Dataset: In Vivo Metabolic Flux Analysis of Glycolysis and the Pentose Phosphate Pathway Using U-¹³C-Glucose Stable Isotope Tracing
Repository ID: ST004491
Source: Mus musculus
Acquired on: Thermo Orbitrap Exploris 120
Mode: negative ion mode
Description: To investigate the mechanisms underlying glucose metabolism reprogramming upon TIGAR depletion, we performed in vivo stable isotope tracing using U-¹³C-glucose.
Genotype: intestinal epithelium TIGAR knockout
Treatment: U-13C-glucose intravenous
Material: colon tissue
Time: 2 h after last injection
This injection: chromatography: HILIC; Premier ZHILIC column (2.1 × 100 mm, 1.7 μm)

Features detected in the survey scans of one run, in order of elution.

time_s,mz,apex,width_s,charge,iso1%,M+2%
112,75.009,2.5e5,3,-,-,-
112,419.998,8.5e5,3,-,-,-
112,99.009,4.3e5,4,-,-,-
113,327.986,8.7e5,4,1,12,-
113,326.988,5.4e5,4,1,13,44
114,249.007,3.9e5,3,-,-,-
114,271.940,2.9e5,4,1,12,-
115,186.114,2.4e5,4,1,12,-
115,211.919,2.2e5,4,-,-,-
115,411.936,2.1e5,4,-,-,-
115,229.930,3.5e5,4,-,-,-
115,283.068,8.0e5,4,-,-,-
115,87.009,6.9e5,1,-,-,-
115,99.009,3.7e5,1,-,-,-
116,226.996,3.9e5,22,-,-,-
116,168.989,5.2e5,6,-,-,-
117,158.939,1.4e6,22,1,3,-
117,111.009,2.9e5,5,-,-,-
117,173.009,1.0e6,3,-,-,-
117,142.999,6.8e5,2,-,-,-
117,203.947,3.3e5,5,1,19,-
117,71.014,3.1e5,5,-,-,-
117,85.029,2.8e5,4,-,-,-
117,409.085,2.3e5,5,1,28,-
118,129.019,4.2e5,5,-,-,-
118,145.014,2.3e5,5,-,-,-
118,272.090,1.3e6,3,1,16,-
118,270.084,1.2e6,3,-,-,-
118,592.072,1.2e6,4,1,27,10
118,366.999,1.2e6,3,1,11,4
118,557.136,1.0e6,3,1,28,14
118,573.110,9.8e5,3,1,26,7
118,268.071,9.7e5,3,-,-,-
118,90.019,9.3e5,1,-,-,-
118,99.009,7.9e5,3,-,-,-
118,860.154,5.5e5,2,1,59,34
118,330.069,4.4e5,3,1,13,-
118,191.020,3.3e5,4,-,-,-
118,859.154,3.2e5,3,-,-,-
118,114.949,2.6e5,37,-,-,-
118,540.171,2.2e5,2,1,28,-
118,202.950,2.2e5,6,-,-,-
118,135.031,1.1e6,2,1,8,-
118,271.087,8.7e5,3,-,-,-
118,384.012,5.9e5,5,-,-,-
118,114.934,4.4e5,8,-,-,-
118,377.071,3.8e5,4,-,-,-
118,88.012,3.5e5,4,-,-,-
118,203.087,3.5e5,4,-,-,-
118,118.927,2.2e5,7,-,-,-
118,117.929,8.8e5,23,1,9,-
118,142.999,7.1e5,2,1,7,-
118,443.035,6.9e5,5,-,-,-
118,591.074,6.4e5,3,-,-,-
118,444.033,5.9e5,5,-,-,-
118,168.989,5.3e5,2,-,-,-
118,112.988,3.0e5,5,-,-,-
118,803.235,2.8e5,2,1,58,29
119,202.079,6.3e5,4,1,21,-
119,383.014,2.3e5,5,-,-,-
119,87.009,1.9e6,2,-,-,-
119,85.004,4.2e5,17,-,-,-
119,349.076,3.8e5,6,-,-,-
119,126.905,2.5e5,9,-,-,-
120,160.936,4.5e5,2,-,-,-
121,220.029,2.5e5,4,-,-,-
122,191.984,6.5e5,24,-,-,-
124,229.930,3.4e5,15,-,-,-
124,411.936,2.4e5,17,-,-,-
124,154.947,2.4e5,6,-,-,-
125,201.026,1.8e6,11,-,-,-
125,406.890,2.2e5,9,-,-,-
125,405.892,2.2e5,9,-,-,-
125,271.940,3.3e5,15,-,-,-
125,159.939,3.1e5,8,-,-,-
125,447.902,2.2e5,8,-,-,-
125,141.017,8.4e5,7,-,-,-
125,203.023,3.0e5,17,-,-,-
126,249.007,4.5e5,3,1,11,5
126,211.929,2.2e5,14,-,-,-
127,168.989,4.6e5,4,-,-,-
127,159.939,3.9e5,2,1,5,-
128,165.075,4.7e5,2,1,6,-
128,150.042,5.9e5,3,1,7,-
128,246.075,3.7e5,5,1,14,-
128,142.925,2.7e5,10,-,-,-
128,134.895,2.5e5,14,-,-,-
128,280.013,5.0e5,4,1,14,42
128,159.939,3.9e5,1,-,-,-
128,299.021,2.5e5,5,-,-,-
128,142.999,2.2e5,9,-,-,-
129,292.943,3.6e5,4,-,-,-
129,114.934,3.4e5,13,-,-,-
129,306.083,3.3e5,4,1,14,13
129,147.045,9.5e5,4,1,11,-
129,265.148,8.0e5,22,1,14,-
129,446.089,4.5e5,3,1,20,-
129,293.180,2.5e5,14,1,18,-
129,340.034,4.4e5,5,1,12,33
129,154.947,2.5e5,6,-,-,-
129,294.940,2.2e5,4,-,-,-
130,341.031,1.1e6,4,1,14,-
130,322.061,2.6e5,4,1,16,-
130,103.040,1.3e6,2,-,-,-
130,159.939,4.3e5,2,-,-,-
131,160.936,1.2e6,13,-,-,-
131,238.913,4.0e5,12,-,-,-
131,134.895,3.4e5,1,-,-,-
131,142.925,2.9e5,2,-,-,-
132,194.906,1.7e6,18,-,-,-
132,216.854,2.8e5,21,-,-,-
132,320.956,5.2e5,2,1,7,-
132,71.014,2.4e5,5,-,-,-
132,221.030,2.1e5,5,-,-,-
132,159.939,4.3e5,3,-,-,-
132,170.833,3.0e5,3,-,-,-
132,195.906,2.5e5,15,-,-,-
132,73.029,2.6e5,8,-,-,-
133,208.065,3.2e5,3,1,9,-
133,224.023,2.2e5,2,-,-,-
134,142.999,5.0e5,1,1,7,-
134,173.009,4.2e5,9,1,9,-
134,154.947,2.7e5,4,-,-,-
134,130.087,9.0e5,1,-,-,-
134,160.936,4.9e5,1,-,-,-
134,153.030,2.2e5,1,-,-,-
134,217.003,2.0e6,50,-,-,-
134,236.971,1.7e6,57,-,-,-
134,218.958,3.1e5,48,-,-,-
135,134.047,3.0e5,14,-,-,-
135,141.017,8.9e5,5,-,-,-
135,208.119,7.1e5,4,1,9,-
135,129.019,2.5e5,9,-,-,-
135,222.135,6.1e5,3,1,13,-
135,112.052,5.2e5,2,-,-,-
135,119.017,2.3e5,4,-,-,-
135,156.991,2.3e5,4,-,-,-
135,204.124,6.4e5,3,1,12,-
136,293.208,7.3e5,3,1,16,-
136,265.037,7.2e5,5,1,13,-
136,398.266,5.5e5,3,1,26,-
136,337.234,2.4e5,2,1,28,-
136,246.028,6.9e5,5,-,-,-
136,153.031,6.4e5,4,1,9,-
136,163.061,5.2e5,1,-,-,-
136,168.989,4.2e5,3,-,-,-
136,323.219,3.2e5,2,1,15,-
137,307.047,1.9e6,5,1,11,-
137,283.164,1.0e6,3,1,11,-
137,212.090,7.9e5,4,1,12,-
137,377.123,6.8e5,3,-,-,-
137,288.077,5.7e5,4,1,12,-
137,247.026,3.9e5,4,-,-,-
137,317.102,3.9e5,3,1,12,33
137,134.047,2.8e5,3,-,-,-
137,299.138,2.8e5,3,1,18,-
137,87.009,2.3e5,4,-,-,-
137,449.194,1.1e6,2,1,15,-
137,294.156,8.2e5,2,1,14,-
137,272.099,7.2e5,5,1,7,20
137,306.049,6.9e5,5,1,11,36
137,142.999,4.9e5,2,1,8,-
137,448.196,4.1e5,2,-,-,-
137,396.218,3.0e5,8,1,23,-
137,379.118,2.2e5,3,-,-,-
138,231.135,5.8e5,2,1,13,-
138,160.007,3.6e5,5,-,-,-
138,293.175,3.2e5,6,1,19,-
138,137.036,2.2e5,8,-,-,-
138,343.172,2.1e5,3,1,17,-
138,163.061,2.0e6,3,1,8,-
138,297.193,4.5e5,2,1,17,-
138,354.076,4.0e5,2,1,10,39
138,193.029,3.3e5,1,-,-,-
138,199.038,3.3e5,1,-,-,-
138,70.030,2.7e5,6,-,-,-
138,248.024,2.6e5,5,-,-,-
138,87.009,2.2e5,8,-,-,-
138,223.082,1.4e6,3,1,9,-
138,168.989,4.0e5,1,-,-,-
139,199.038,4.4e5,1,-,-,-
139,193.029,4.1e5,1,-,-,-
139,80.965,2.3e5,3,-,-,-
139,160.936,6.7e5,1,-,-,-
139,173.009,5.6e5,8,-,-,-
139,262.986,2.5e5,2,-,-,-
139,73.029,2.5e5,8,-,-,-
139,194.906,2.4e5,1,-,-,-
140,224.023,2.9e5,6,-,-,-
140,168.989,3.8e5,1,-,-,-
140,159.939,3.6e5,3,-,-,-
140,258.958,2.2e5,3,-,-,-
140,160.936,1.0e6,9,-,-,-
140,189.034,8.3e5,4,1,4,-
140,141.017,7.2e5,2,-,-,-
140,155.046,6.8e5,4,1,8,-
141,243.018,7.6e5,3,1,9,6
141,191.984,6.4e5,21,-,-,-
141,304.975,3.7e5,2,1,13,41
141,244.954,2.9e5,2,-,-,-
141,114.934,3.5e5,10,-,-,-
142,181.051,2.6e5,4,-,-,-
142,141.017,7.8e5,1,-,-,-
142,122.976,2.9e5,17,-,-,-
142,109.041,4.5e5,1,-,-,-
142,168.989,3.9e5,2,-,-,-
142,142.999,3.7e5,1,-,-,-
142,195.906,2.5e5,17,-,-,-
143,194.906,1.6e6,12,-,-,-
143,117.929,7.6e5,16,1,9,-
143,132.012,3.9e5,1,-,-,-
143,99.009,3.7e5,8,-,-,-
143,226.996,6.2e5,13,-,-,-
143,154.947,4.4e5,8,-,-,-
143,194.049,2.2e5,2,-,-,-
143,109.041,5.7e5,2,-,-,-
143,112.040,5.2e5,2,1,10,-
143,278.055,3.3e5,2,1,12,32
143,172.958,2.7e5,8,-,-,-
143,190.018,6.0e5,2,-,-,-
143,359.017,3.0e5,3,1,11,-
144,132.012,6.2e5,2,1,5,5
144,170.833,3.1e5,5,-,-,-
144,168.989,4.1e5,2,-,-,-
144,224.907,3.7e5,6,-,-,-
144,159.939,3.6e5,1,-,-,-
145,167.017,2.6e5,3,-,-,-
145,260.883,2.1e5,7,-,-,-
145,167.021,1.4e6,3,1,15,5
145,158.939,1.2e6,21,-,-,-
145,112.052,5.7e5,9,-,-,-
145,170.833,4.8e5,1,-,-,-
145,79.957,3.2e5,4,-,-,-
145,106.981,3.1e5,3,-,-,-
145,248.951,2.7e5,5,-,-,-
146,160.936,9.8e5,1,-,-,-
146,142.925,2.8e5,15,-,-,-
146,159.939,4.0e5,3,-,-,-
147,114.031,3.7e5,1,-,-,-
147,180.034,2.6e5,3,1,12,-
148,94.981,4.1e5,2,-,-,-
148,168.989,3.7e5,2,-,-,-
148,85.004,3.6e5,11,-,-,-
148,199.039,5.3e5,2,-,-,-
148,131.091,4.3e5,2,1,8,-
148,246.028,3.0e5,5,1,10,-
148,265.148,8.9e5,17,-,-,-
148,258.958,7.3e5,4,1,8,63
148,344.051,6.2e5,2,1,10,37
148,114.031,5.6e5,2,-,-,-
148,97.004,5.4e5,3,-,-,-
148,378.121,4.4e5,3,1,18,-
148,272.099,3.9e5,5,1,13,15
148,476.143,2.9e5,2,1,17,-
148,354.076,2.9e5,2,-,-,-
148,273.975,2.8e5,3,-,-,-
148,345.049,2.6e5,2,1,9,-
148,293.180,2.4e5,16,1,26,-
148,288.077,2.4e5,4,1,16,-
149,307.047,7.1e5,5,1,12,-
149,159.939,3.5e5,2,-,-,-
149,238.913,3.2e5,17,1,10,-
149,265.037,2.3e5,5,-,-,-
149,71.014,7.2e5,2,1,5,-
149,100.988,3.3e5,3,-,-,-
149,111.020,2.8e5,12,-,-,-
149,127.999,5.1e5,3,1,5,-
150,217.035,3.0e5,3,1,15,-
150,168.836,3.4e5,2,-,-,-
151,160.936,8.8e5,5,-,-,-
151,134.895,3.6e5,8,-,-,-
151,141.017,8.6e5,6,-,-,-
151,159.939,3.7e5,5,-,-,-
152,165.837,3.7e5,4,-,-,-
152,114.934,2.4e5,8,-,-,-
152,89.024,8.9e5,3,-,-,-
152,160.936,7.1e5,1,-,-,-
152,163.840,3.8e5,5,-,-,-
153,141.017,9.2e5,2,1,6,-
153,256.059,3.9e5,4,1,28,34
153,211.929,3.5e5,12,-,-,-
153,165.837,3.2e5,3,-,-,-
153,168.989,3.7e5,2,-,-,-
155,191.020,2.0e6,7,1,7,-
155,168.989,3.8e5,1,-,-,-
155,160.936,7.3e5,4,-,-,-
155,85.029,6.7e5,5,-,-,-
155,134.895,3.5e5,5,-,-,-
155,168.836,4.8e5,6,-,-,-
156,163.840,3.3e5,3,-,-,-
156,159.939,3.1e5,3,-,-,-
156,170.833,7.2e5,8,1,8,50
156,117.929,4.4e5,2,-,-,-
156,294.993,3.0e5,5,-,-,-
156,411.936,2.3e5,17,-,-,-
157,160.936,6.1e5,1,-,-,-
157,99.009,3.5e5,2,-,-,-
157,79.957,4.6e5,1,-,-,-
157,202.026,3.5e5,39,-,-,-
157,238.969,2.4e5,55,-,-,-
157,153.006,2.1e6,1,-,-,-
157,154.006,4.5e5,1,-,-,-
157,145.051,3.9e5,2,-,-,-
157,190.986,2.6e5,12,-,-,-
158,203.023,4.5e5,36,-,-,-
158,111.020,2.2e5,6,-,-,-
158,236.971,1.6e6,14,-,-,-
158,154.006,8.6e5,1,-,-,-
158,399.023,2.6e5,4,-,-,-
158,88.040,6.7e5,2,1,6,-
158,267.943,5.0e5,3,-,-,-
158,203.087,3.8e5,6,-,-,-
159,153.002,9.7e5,4,-,-,-
159,80.965,9.6e5,3,-,-,-
159,152.999,4.6e5,4,-,-,-
159,233.993,2.5e5,3,-,-,-
159,79.957,2.0e6,4,-,-,-
159,268.941,6.5e5,3,1,8,6
159,89.024,1.1e6,2,-,-,-
160,222.098,1.7e6,5,-,-,-
160,168.989,5.0e5,10,-,-,-
160,148.044,4.0e5,1,-,-,-
160,258.075,6.9e5,5,1,12,34
160,223.102,2.2e5,4,1,25,-
161,134.895,3.3e5,1,-,-,-
161,154.006,5.6e5,2,-,-,-
161,243.976,2.8e5,5,1,25,38
161,128.035,2.0e6,4,1,18,9
161,151.999,3.1e5,2,-,-,-
162,160.935,6.3e5,3,-,-,-
162,337.021,4.3e5,4,1,22,13
162,244.974,2.5e5,5,-,-,-
162,263.985,2.5e5,5,1,10,47
162,148.044,1.2e6,4,1,10,-
162,99.009,3.6e5,6,-,-,-
162,158.939,1.1e6,7,-,-,-
162,325.004,5.4e5,5,-,-,-
162,134.895,4.6e5,9,-,-,-
162,426.051,2.5e5,3,1,23,-
162,324.006,2.1e5,5,-,-,-
163,175.025,5.9e5,3,-,-,-
163,252.018,2.9e5,6,1,14,23
163,278.912,2.8e5,4,-,-,-
163,168.836,4.3e5,2,-,-,-
163,122.976,2.4e5,8,-,-,-
163,89.024,1.2e6,5,-,-,-
163,276.915,4.0e5,4,-,-,-
163,159.939,3.3e5,6,-,-,-
163,290.055,2.8e5,5,1,14,-
163,256.059,2.5e5,6,-,-,-
163,114.934,2.3e5,10,-,-,-
163,230.047,2.3e5,4,-,-,-
163,160.936,6.8e5,2,-,-,-
163,265.148,5.8e5,7,-,-,-
163,226.996,4.4e5,6,-,-,-
163,296.008,4.4e5,7,1,11,7
164,165.837,3.5e5,2,-,-,-
164,141.017,8.2e5,9,-,-,-
164,168.836,5.8e5,1,-,-,-
164,151.061,4.4e5,3,-,-,-
164,160.936,6.5e5,2,-,-,-
165,154.947,2.3e5,5,-,-,-
165,194.906,1.2e6,5,-,-,-
165,170.833,8.9e5,6,1,7,53
165,117.929,4.7e5,10,1,10,-
165,165.837,4.2e5,2,-,-,-
165,168.836,5.3e5,6,-,-,-
166,151.061,5.7e5,2,-,-,-
166,92.034,2.0e6,1,-,-,-
166,128.035,3.6e5,1,-,-,-
166,216.781,2.2e5,3,-,-,-
167,191.055,3.0e5,1,-,-,-
167,249.079,2.3e5,2,1,26,-
167,193.062,7.7e5,1,-,-,-
167,78.919,6.0e5,3,-,-,-
167,189.056,1.9e6,1,-,-,-
167,80.917,6.6e5,2,-,-,-
167,214.783,2.6e5,3,-,-,-
167,168.989,3.5e5,7,-,-,-
167,277.024,2.8e5,5,1,31,-
168,103.040,1.3e6,2,-,-,-
168,87.009,1.1e6,2,-,-,-
168,193.062,1.1e6,2,-,-,-
168,201.058,5.0e5,3,1,22,16
168,201.038,1.4e6,3,-,-,-
168,238.984,1.1e6,4,1,17,9
168,71.014,1.0e6,4,1,12,9
168,203.087,8.5e5,3,-,-,-
168,115.021,7.4e5,4,-,-,-
168,318.029,6.7e5,3,-,-,-
168,237.986,6.7e5,4,1,17,27
168,291.057,5.6e5,3,-,-,-
168,94.039,3.8e5,3,-,-,-
168,130.051,2.6e5,2,-,-,-
168,99.926,2.3e5,7,-,-,-
168,88.040,1.6e6,3,1,10,-
168,224.022,1.1e6,3,1,16,-
168,100.934,7.6e5,4,-,-,-
168,294.067,4.9e5,3,1,15,15
168,201.071,4.1e5,3,-,-,-
